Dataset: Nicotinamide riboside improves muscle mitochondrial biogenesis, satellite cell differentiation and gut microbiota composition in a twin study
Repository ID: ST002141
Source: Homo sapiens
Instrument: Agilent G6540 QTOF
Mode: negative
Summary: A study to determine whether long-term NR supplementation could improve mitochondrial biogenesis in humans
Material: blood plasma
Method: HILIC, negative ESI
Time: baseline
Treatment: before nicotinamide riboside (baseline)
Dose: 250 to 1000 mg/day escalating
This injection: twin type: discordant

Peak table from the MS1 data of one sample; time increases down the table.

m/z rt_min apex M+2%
633.005 1.38 8.8e2 -
592.995 1.38 8.8e2 -
524.999 1.38 8.5e2 -
795.004 1.38 8.4e2 -
460.999 1.39 1.1e3 -
404.996 1.39 1.1e3 -
334.991 1.39 1.1e3 -
649.002 1.39 9.7e2 -
527.006 1.39 9.4e2 -
701.002 1.39 9.0e2 -
667.003 1.39 8.7e2 -
1033.646 1.39 8.3e2 -
364.991 1.39 7.7e2 -
505.006 1.40 1.2e3 -
230.988 1.40 1.1e3 -
383.001 1.40 1.0e3 -
316.999 1.40 8.3e2 -
392.988 1.40 7.8e2 -
248.996 1.40 7.8e2 -
556.992 1.40 7.7e2 -
336.992 1.41 1.1e3 -
668.996 1.41 1.1e3 -
529.001 1.41 9.5e2 -
807.011 1.41 8.2e2 -
845.002 1.41 8.1e2 -
797.001 1.41 8.0e2 -
438.996 1.42 1.1e3 -
666.995 1.42 1.1e3 -
426.991 1.42 1.0e3 -
711.008 1.42 7.8e2 -
414.998 1.43 1.1e3 -
452.997 1.43 1.1e3 -
372.999 1.43 1.1e3 -
283.000 1.43 1.1e3 -
652.999 1.43 9.4e2 -
240.992 1.43 9.4e2 -
557.002 1.43 8.1e2 -
432.995 1.44 1.2e3 -
655.000 1.44 1.0e3 -
502.998 1.44 1.0e3 -
192.991 1.44 1.0e3 -
614.999 1.44 9.9e2 -
516.998 1.44 9.9e2 -
681.002 1.44 9.8e2 -
447.002 1.44 9.4e2 -
558.989 1.44 9.4e2 -
352.997 1.44 9.1e2 -
771.006 1.44 8.2e2 -
711.000 1.44 8.0e2 -
759.005 1.44 8.0e2 -
763.003 1.44 7.8e2 -
416.996 1.45 1.2e3 -
406.993 1.45 1.2e3 -
563.000 1.45 1.1e3 -
412.996 1.45 1.1e3 -
697.003 1.45 9.8e2 -
288.993 1.45 9.8e2 -
338.993 1.45 9.6e2 -
322.993 1.45 9.6e2 -
665.002 1.45 9.5e2 -
477.000 1.45 9.2e2 -
291.006 1.45 8.9e2 -
719.004 1.45 8.8e2 -
576.999 1.45 8.7e2 -
384.997 1.46 1.2e3 -
635.006 1.46 9.4e2 -
242.988 1.46 8.7e2 -
640.995 1.46 8.6e2 -
745.006 1.46 8.6e2 -
212.996 1.46 8.2e2 -
817.004 1.46 7.9e2 -
673.006 1.46 7.8e2 -
386.988 1.47 1.1e3 -
379.001 1.47 1.1e3 -
518.991 1.47 1.0e3 -
405.001 1.47 9.8e2 -
679.006 1.47 9.0e2 -
658.999 1.47 8.8e2 -
224.997 1.47 8.6e2 -
609.001 1.47 8.5e2 -
348.994 1.47 8.4e2 -
725.001 1.47 8.2e2 -
579.000 1.47 8.1e2 -
208.984 1.47 8.0e2 -
716.996 1.47 7.9e2 -
824.998 1.47 7.7e2 -
861.008 1.47 7.7e2 -
514.999 1.48 1.2e3 -
535.002 1.48 1.1e3 -
420.999 1.48 1.1e3 -
370.996 1.48 1.1e3 -
536.999 1.48 1.0e3 -
631.001 1.48 1.0e3 -
380.994 1.48 9.0e2 -
296.993 1.48 8.7e2 -
723.004 1.48 8.3e2 -
436.998 1.48 8.1e2 -
637.000 1.49 1.2e3 -
580.999 1.49 1.2e3 -
423.000 1.49 1.1e3 -
